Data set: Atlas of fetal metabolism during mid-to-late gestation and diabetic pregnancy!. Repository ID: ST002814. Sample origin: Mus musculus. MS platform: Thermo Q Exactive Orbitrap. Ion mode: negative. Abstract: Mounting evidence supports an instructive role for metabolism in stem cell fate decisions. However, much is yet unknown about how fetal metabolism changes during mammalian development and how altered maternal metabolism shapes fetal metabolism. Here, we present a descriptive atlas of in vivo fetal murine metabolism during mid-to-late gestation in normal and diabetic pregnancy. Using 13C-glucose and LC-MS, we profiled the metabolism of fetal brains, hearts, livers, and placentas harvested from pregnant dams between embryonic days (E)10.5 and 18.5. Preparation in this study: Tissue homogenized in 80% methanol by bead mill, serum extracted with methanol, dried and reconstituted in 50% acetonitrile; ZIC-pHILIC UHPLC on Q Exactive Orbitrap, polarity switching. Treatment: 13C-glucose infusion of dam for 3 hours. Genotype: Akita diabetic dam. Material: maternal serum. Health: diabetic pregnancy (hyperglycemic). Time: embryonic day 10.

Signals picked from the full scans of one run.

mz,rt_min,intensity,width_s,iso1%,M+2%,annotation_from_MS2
103.0497,3.99,9.5e5,13,5,16,
326.1229,3.99,6.4e5,45,26,13,
103.0262,3.99,5.4e5,42,-,-,
103.0383,4.04,6.6e7,26,0,1,
181.0490,4.04,1.1e6,35,10,-,
89.0227,4.09,4.3e7,13,3,-,
164.0700,4.09,6.9e6,26,10,1,
166.0526,4.09,2.8e6,26,5,-,
485.2800,4.09,7.9e5,13,32,-,
103.0275,4.09,7.4e5,29,5,-,
92.0328,4.15,9.1e6,13,-,-,
201.0560,4.15,1.9e6,25,14,3,
292.1389,4.15,1.8e6,38,22,10,
89.0001,4.15,6.9e5,25,12,6,
103.0108,4.15,5.3e5,29,6,-,
89.0315,4.20,1.4e6,16,8,45,
89.0130,4.20,1.0e6,13,-,-,
103.0500,4.20,7.1e5,25,-,-,
90.0261,4.25,8.2e6,29,7,1,
89.0148,4.25,9.7e5,13,9,11,
89.0255,4.25,6.8e5,29,-,-,
160.0598,4.25,5.3e5,42,6,-,
89.0228,4.31,1.0e8,25,0,4,
92.0328,4.31,9.9e6,22,-,-,
187.0403,4.31,2.5e6,26,16,8,
135.0645,4.31,7.4e5,29,-,-,
186.0439,4.31,5.8e5,26,16,68,
89.0321,4.36,1.3e6,19,8,46,
89.0144,4.36,9.5e5,19,9,11,
235.0809,4.36,7.7e5,35,-,-,
91.0384,4.36,5.7e5,32,-,-,
89.0326,4.47,9.7e5,13,12,-,
89.0009,4.47,7.7e5,22,-,-,
89.0260,4.47,6.5e5,29,11,-,
94.9790,4.57,2.3e6,196,-,-,
116.0336,4.57,1.2e6,29,4,-,
169.0966,4.57,6.9e5,35,8,-,
152.0006,4.57,6.9e5,16,3,5,
130.0856,4.63,1.4e7,41,7,-,
128.0336,4.63,2.4e6,32,9,2,
196.0712,4.63,5.4e5,29,8,-,
103.0133,4.68,2.0e6,19,4,1,
119.0333,4.68,6.7e5,35,5,-,
89.0228,4.73,2.8e7,13,11,-,
146.9643,4.84,7.1e5,19,-,-,
310.0952,4.89,7.6e5,35,21,9,
178.0705,4.89,6.7e5,29,7,-,
155.0081,4.89,6.4e5,29,13,-,
116.0700,4.89,5.8e5,29,5,-,
148.0421,4.95,3.1e6,16,4,4,
146.0442,4.95,1.1e6,13,5,-,
187.0708,5.00,1.2e6,25,12,5,
278.1232,5.05,1.0e6,25,21,9,
203.0811,5.11,9.1e6,25,12,-,
124.9897,5.21,4.9e6,25,2,4,
325.0348,5.31,1.1e6,18,8,4,
199.0361,5.36,5.1e7,31,5,1,
399.0807,5.36,1.8e7,22,11,3,
421.0627,5.36,6.9e5,31,13,3,
407.0665,5.36,4.9e5,22,11,6,
391.0631,5.46,2.0e6,25,13,4,
191.0182,5.57,5.8e6,31,8,1,
116.0701,5.62,7.8e6,22,5,-,
129.0177,5.62,2.5e6,31,6,1,
443.1051,5.62,8.3e5,22,14,4,
373.0012,5.67,9.7e5,25,11,5,
243.0610,5.72,1.3e6,28,9,2,Pseudouridine; C9H12N2O6 [M-H]-
152.9942,5.72,8.5e5,28,3,-,
114.0545,5.99,2.2e6,26,5,-,
180.0651,6.10,2.7e6,23,9,-,
131.0445,6.10,9.0e5,23,5,-,
88.0388,6.10,7.9e5,23,2,-,
94.9790,6.31,2.1e6,29,-,-,
222.0969,6.31,7.2e5,23,9,-,
101.0228,6.31,5.2e5,23,-,-,
173.0916,6.37,1.5e6,19,7,-,
335.0480,6.53,3.8e6,16,10,1,C10H7N8O6-
102.0544,6.53,5.8e5,23,5,-,
96.9681,6.58,2.4e6,10,-,-,
80.9152,6.58,8.0e5,10,-,-,
78.9172,6.58,6.7e5,10,-,-,
254.8809,6.64,7.1e5,16,-,-,
252.8829,6.64,7.0e5,19,-,-,
167.0194,6.69,2.0e7,22,5,-,
98.9652,6.69,6.3e6,13,-,-,
135.0282,6.69,3.3e6,48,-,-,
246.9460,6.69,2.9e6,16,6,98,
260.9966,6.69,5.3e5,16,11,100,
197.8065,6.74,2.6e6,12,-,-,
195.8095,6.74,2.1e6,12,-,-,
199.8035,6.74,1.3e6,12,-,-,
162.8375,6.74,7.9e5,12,-,-,
160.8404,6.74,7.8e5,12,-,-,
170.8317,6.74,7.6e5,22,-,-,
217.0464,6.80,3.2e6,15,12,4,
208.9332,6.80,2.1e6,15,-,-,
360.0284,6.80,1.5e6,18,19,93,
330.0179,6.80,1.0e6,18,23,91,
210.9302,6.80,7.8e5,15,-,-,
280.1026,6.84,1.5e7,18,20,9,
157.0351,6.84,1.4e7,18,4,1,
250.0920,6.84,5.7e6,15,23,14,
193.0119,6.84,2.8e6,21,5,32,
286.0687,6.84,2.3e6,15,23,35,
286.1227,6.84,1.8e6,18,5,-,
238.9595,6.84,1.1e6,18,-,-,
236.9616,6.84,1.0e6,18,-,-,
160.0599,6.84,1.0e6,18,12,17,
253.1021,6.84,8.5e5,15,16,-,
283.1126,6.84,8.2e5,18,22,23,
316.0789,6.84,8.0e5,15,19,35,
256.1123,6.84,7.3e5,18,-,-,
130.0493,6.84,7.0e5,18,14,17,
283.0287,6.84,6.3e5,15,-,-,
319.0048,6.84,6.1e5,18,22,39,
92.9264,6.84,6.0e5,30,-,-,
257.0533,6.84,5.4e5,21,26,37,
96.9682,6.89,2.6e7,18,1,37,
118.0493,6.89,3.8e6,21,4,-,
78.9173,6.89,2.2e6,18,-,-,
246.0560,6.89,1.1e6,31,9,37,
80.9152,6.94,2.4e6,24,-,-,
214.9988,6.94,1.5e6,21,-,-,
215.0681,6.94,9.6e5,15,-,-,
258.9811,7.00,1.1e7,18,16,98,
113.0227,7.00,2.0e6,9,-,-,
265.0012,7.00,1.4e6,15,-,-,
215.0422,7.00,1.4e6,36,-,-,
266.9993,7.00,1.3e6,15,-,-,
215.0401,7.00,1.2e6,36,-,-,
226.9949,7.00,1.0e6,34,9,33,
262.9857,7.00,8.3e5,21,-,-,
215.0453,7.00,5.9e5,33,-,-,
263.9890,7.00,5.9e5,18,16,22,
261.9909,7.00,5.6e5,21,-,-,
94.9234,7.00,5.2e5,30,-,-,
215.0314,7.04,2.2e8,36,16,33,
195.0495,7.04,3.5e7,18,16,8,
221.0515,7.04,2.8e7,36,-,-,
218.0413,7.04,1.2e7,36,16,32,
223.0485,7.04,9.3e6,33,-,-,
219.0352,7.04,5.8e6,36,-,-,
198.0596,7.04,2.0e6,18,14,12,
201.0697,7.04,1.5e6,18,-,-,
381.0704,7.04,1.5e6,21,14,-,
383.0982,7.04,1.5e6,18,35,23,
217.0637,7.04,6.5e5,30,17,9,
165.0388,7.10,1.5e6,27,8,-,
215.0231,7.10,1.4e6,33,-,-,
190.0308,7.10,1.2e6,18,13,-,
316.1134,7.10,8.5e5,21,24,10,
318.0402,7.10,4.9e5,15,-,-,
214.9452,7.15,1.1e6,21,-,-,
87.0071,7.15,9.3e5,15,-,-,
222.0452,7.15,8.9e5,36,-,-,
214.9955,7.20,1.8e6,12,-,-,
216.9922,7.20,5.8e5,12,-,-,
71.0123,7.25,8.5e6,15,-,-,
154.0605,7.25,5.3e6,36,6,-,
114.0261,7.25,2.2e6,15,-,-,
282.0641,7.25,1.9e6,24,18,10,
215.0626,7.25,1.2e6,27,-,-,
143.0333,7.30,6.5e6,18,16,6,
334.1241,7.30,7.7e5,33,27,10,
89.0228,7.35,2.8e7,18,8,4,
310.1242,7.35,6.5e6,18,19,10,
130.0605,7.35,4.9e6,18,4,-,
88.0388,7.35,3.7e6,18,-,-,
215.0688,7.35,9.2e5,15,-,-,
123.9915,7.35,9.0e5,18,-,-,
124.0221,7.35,7.3e5,24,-,-,
147.0665,7.35,7.1e5,12,-,-,
316.1440,7.35,7.0e5,18,-,-,
179.0545,7.40,5.1e7,30,16,8,
113.0228,7.40,2.0e7,30,14,7,
359.1180,7.40,1.9e7,27,31,20,
101.0228,7.40,1.4e7,33,14,4,
119.0334,7.40,1.3e7,30,12,5,
161.0439,7.40,1.1e7,27,14,8,
307.1134,7.40,9.1e6,21,25,14,
185.0747,7.40,6.8e6,30,-,-,
365.1378,7.40,4.9e6,27,20,10,
92.0329,7.40,4.6e6,27,-,-,
131.0333,7.40,3.3e6,30,15,9,
182.0646,7.40,2.7e6,30,17,26,
118.0395,7.40,2.4e6,33,-,-,
149.0438,7.40,2.3e6,30,16,8,
85.0279,7.40,1.8e6,30,-,-,
123.0468,7.40,1.7e6,30,-,-,
87.0071,7.40,1.6e6,24,11,26,
313.1337,7.40,1.4e6,21,17,-,
432.1272,7.40,1.3e6,21,30,15,
95.0122,7.40,1.3e6,33,-,-,
149.0534,7.40,8.5e5,30,-,-,
249.0208,7.40,8.0e5,21,-,-,
364.1346,7.40,7.8e5,27,-,-,
124.0431,7.40,7.5e5,21,-,-,
222.0606,7.40,7.4e5,33,20,-,
124.0105,7.40,6.7e5,21,-,-,
125.0228,7.40,6.6e5,30,-,-,
79.9553,7.40,6.1e5,15,-,-,
299.0970,7.40,5.6e5,27,27,-,
228.0798,7.40,5.6e5,24,15,-,
187.0708,7.40,5.5e5,24,19,17,
124.0057,7.45,1.1e8,24,2,4,
89.0228,7.45,2.9e7,15,8,4,
304.0695,7.45,1.5e7,24,18,10,
367.1033,7.45,1.2e7,30,30,20,
366.1072,7.45,3.2e6,30,-,-,
373.1235,7.45,3.2e6,33,15,10,
362.1280,7.45,2.6e6,27,33,-,
370.1133,7.45,1.9e6,30,26,14,
310.0896,7.45,1.9e6,21,-,-,
105.0362,7.45,1.7e6,33,-,-,
74.0223,7.45,1.6e6,33,-,-,
167.0641,7.45,1.4e6,30,-,-,
307.0796,7.45,8.4e5,21,24,23,
125.0051,7.45,7.4e5,21,-,-,
116.0328,7.45,6.3e5,33,-,-,
372.1283,7.45,6.3e5,30,-,-,
164.0540,7.45,6.0e5,30,16,25,
83.0123,7.45,5.3e5,30,-,-,
71.0123,7.50,1.0e7,15,8,5,
346.0541,7.50,1.0e6,21,12,-,
124.0420,7.50,1.0e6,21,-,-,
145.0407,7.50,9.0e5,18,-,-,
145.0602,7.55,7.0e7,21,11,4,
325.1238,7.55,2.8e7,18,26,16,
331.1439,7.55,3.8e6,18,10,6,
328.1338,7.55,2.5e6,18,26,21,
127.0496,7.55,1.8e6,18,10,-,
123.9697,7.55,8.4e5,24,-,-,
148.0702,7.55,7.6e5,21,-,-,
292.0573,7.55,5.3e5,18,-,-,
175.0232,7.60,9.0e6,18,7,1,
131.0445,7.60,5.0e6,18,5,-,
174.0154,7.60,3.9e6,23,9,-,
311.1083,7.60,2.1e6,18,19,-,
547.1660,7.60,1.6e6,27,47,-,
128.0337,7.60,1.1e6,24,11,-,
313.1116,7.60,8.0e5,15,23,-,
553.1862,7.60,6.0e5,27,43,25,
549.1726,7.60,5.7e5,24,-,-,
145.0544,7.60,5.6e5,18,-,-,
145.0784,7.60,5.2e5,21,-,-,
145.1064,7.60,5.1e5,18,-,-,
266.0871,7.65,5.2e6,15,19,9,
236.0762,7.65,1.1e6,15,18,-,
146.0439,7.65,7.5e5,23,13,13,
165.0177,7.65,6.6e5,39,-,-,
272.1072,7.65,5.9e5,15,-,-,
286.0591,7.70,4.0e7,14,17,9,
215.0660,7.70,1.3e7,11,8,-,
132.0286,7.70,5.5e6,11,-,-,
292.0792,7.70,4.5e6,14,-,-,
166.0162,7.70,2.2e6,14,8,16,
289.0692,7.70,2.1e6,14,18,-,
293.0978,7.70,1.5e6,14,18,-,
191.0182,7.70,1.5e6,33,-,-,
245.0113,7.70,1.4e6,17,10,5,
395.1289,7.70,1.4e6,11,-,-,
383.0982,7.70,8.6e5,11,24,-,
217.0815,7.70,5.3e5,11,-,-,
294.9899,7.70,5.1e5,20,-,-,
188.0549,7.74,1.7e6,17,13,-,
275.0221,7.74,1.3e6,17,10,-,
263.0081,7.74,1.1e6,11,-,-,
509.0911,7.79,3.8e6,15,27,13,
164.0318,7.89,1.5e6,12,12,-,
329.1828,7.89,9.3e5,15,-,-,
290.9488,7.89,8.7e5,18,11,-,
291.2108,7.89,7.2e5,21,-,-,
291.0231,7.89,6.7e5,12,-,-,
329.0289,7.94,2.7e8,22,10,2,
164.0099,7.94,1.9e8,18,11,-,
291.0822,7.94,1.7e8,24,10,2,
313.0516,7.94,1.1e8,18,19,12,
156.0212,7.94,5.3e7,18,15,-,
643.0875,7.94,1.5e7,15,36,18,
659.0649,7.94,1.2e7,15,20,5,
721.0654,7.94,1.0e7,15,24,7,
157.0200,7.94,7.0e6,18,10,-,
333.0216,7.94,5.6e6,22,10,-,
486.0580,7.94,4.1e6,15,50,-,
166.0063,7.94,3.8e6,15,14,-,
627.1100,7.94,2.7e6,18,57,37,
651.0762,7.94,2.2e6,15,70,-,
705.0880,7.94,1.6e6,15,46,21,
973.1242,7.94,1.3e6,15,59,33,
989.1018,7.94,1.1e6,15,36,-,
478.0693,7.94,1.1e6,12,68,-,
643.5886,7.94,7.9e5,12,46,-,
616.0949,7.94,7.4e5,15,32,-,
351.0106,7.94,7.0e5,25,-,-,
71.4553,7.94,6.7e5,15,-,-,
82.2574,7.94,6.5e5,22,-,-,
816.0941,7.94,6.5e5,15,65,-,
337.0183,7.94,5.6e5,18,-,-,
104.0337,7.94,5.3e5,22,-,-,
73.2306,7.94,5.2e5,15,-,-,
494.0468,7.99,4.6e6,15,40,-,
329.0957,7.99,1.7e6,12,11,-,
164.0337,7.99,1.6e6,12,11,-,
329.0453,7.99,1.5e6,22,-,-,
164.0650,7.99,1.3e6,19,-,-,
291.1377,7.99,1.2e6,21,10,-,
291.0308,7.99,1.2e6,12,12,-,
164.5087,7.99,1.2e6,15,-,-,
165.0080,7.99,9.9e5,15,17,-,
291.0955,7.99,9.6e5,22,-,-,
659.5665,7.99,7.7e5,15,-,-,
164.0157,7.99,6.6e5,19,-,-,
329.0552,7.99,6.5e5,22,-,-,
663.0577,7.99,5.5e5,15,28,15,
329.5309,7.99,5.4e5,15,-,-,
328.9477,7.99,5.2e5,22,-,-,
163.9818,7.99,5.1e5,19,-,-,
313.0665,7.99,5.0e5,22,-,-,
328.9902,7.99,5.0e5,16,-,-,
497.0421,8.04,5.0e6,19,10,-,
496.0417,8.04,2.3e6,19,-,-,
248.0174,8.04,1.7e6,19,-,-,
247.5171,8.04,8.8e5,16,21,-,
146.0442,8.04,8.5e5,22,10,-,
247.0162,8.04,7.0e5,19,-,-,
827.0791,8.04,5.0e5,16,30,-,
495.0395,8.09,2.2e6,16,-,-,
291.1315,8.09,5.6e5,30,-,-,
174.0868,8.15,2.9e6,16,12,2,
131.0809,8.15,8.5e5,19,7,-,
174.0392,8.20,1.1e6,16,8,-,
315.0401,8.26,8.1e6,19,10,2,
352.9953,8.26,4.0e6,19,9,55,
356.9909,8.26,1.4e6,19,12,4,
159.0283,8.26,1.4e6,19,7,-,
175.9933,8.26,9.4e5,22,-,-,
176.9917,8.26,4.9e5,22,20,-,
351.9958,8.31,6.2e5,19,-,-,
343.9933,8.36,8.3e6,23,12,-,
171.0048,8.36,1.9e6,20,5,30,
224.0221,8.36,1.1e6,20,6,5,
347.9992,8.41,3.7e6,19,-,-,
274.1035,8.41,9.3e5,16,18,8,
173.4952,8.41,7.9e5,19,30,-,
191.0182,8.47,5.5e6,29,9,1,
347.0015,8.47,3.1e6,20,-,-,
209.0289,8.47,2.0e6,26,7,1,
348.9960,8.47,1.1e6,20,13,15,
172.9964,8.47,6.9e5,20,9,5,
129.0177,8.53,2.4e6,29,7,-,
239.0153,8.53,1.3e6,17,6,9,
147.0283,8.58,5.2e6,29,7,2,
117.0177,8.64,2.0e6,20,8,-,
307.1498,8.75,6.0e5,23,23,10,
145.0126,8.85,1.7e7,19,8,4,
101.0228,8.85,3.9e6,19,10,3,
140.0101,8.85,7.1e5,19,-,-,
96.9680,8.90,3.2e6,10,-,-,
190.0341,9.01,1.6e6,19,6,-,
103.0020,9.01,5.8e5,19,-,-,
96.9680,9.06,2.5e7,18,-,-,
389.0586,9.06,8.7e6,16,10,3,
194.9450,9.06,2.7e6,15,-,-,
78.9574,9.06,2.0e6,22,-,-,
176.9343,9.06,9.1e5,15,-,-,
329.0898,9.06,6.6e5,19,-,-,
427.0050,9.11,1.3e7,22,11,3,
179.0545,9.11,1.5e6,18,7,-,
524.9813,9.11,1.3e6,15,11,-,
140.9157,9.11,5.8e5,18,-,-,
411.0277,9.16,3.2e6,43,22,13,
757.0416,9.16,1.3e6,22,20,6,
133.0292,9.16,6.7e5,13,-,-,
543.0346,9.16,5.5e5,22,35,-,
133.0125,9.21,5.7e7,19,12,4,
115.0020,9.21,3.8e6,19,7,-,
329.0944,9.21,1.6e6,22,9,-,
164.0323,9.21,1.2e6,9,12,-,
136.0226,9.21,1.1e6,19,8,-,
741.0640,9.21,6.5e5,31,42,-,
164.0669,9.21,5.7e5,28,-,-,
166.0063,9.27,2.4e6,31,11,-,
329.0126,9.27,1.3e6,31,-,-,
164.0337,9.27,1.2e6,25,11,-,
329.1914,9.27,6.7e5,31,-,-,
329.0289,9.32,2.1e8,34,10,2,
659.0648,9.32,6.2e6,25,24,6,
494.0467,9.32,2.1e6,25,39,-,
163.9886,9.32,1.1e6,25,11,-,
163.9545,9.32,9.6e5,22,-,-,
164.5086,9.32,7.3e5,37,-,-,
290.9502,9.32,6.9e5,28,-,-,
351.0106,9.32,6.2e5,63,-,-,
989.1019,9.32,5.1e5,25,34,-,
82.2574,9.32,5.0e5,34,-,-,
164.0099,9.37,1.2e8,34,12,-,
721.0653,9.37,5.8e6,25,25,7,
333.0216,9.37,4.2e6,34,10,-,
329.0493,9.37,1.5e6,34,-,-,
651.0762,9.37,1.1e6,22,58,-,
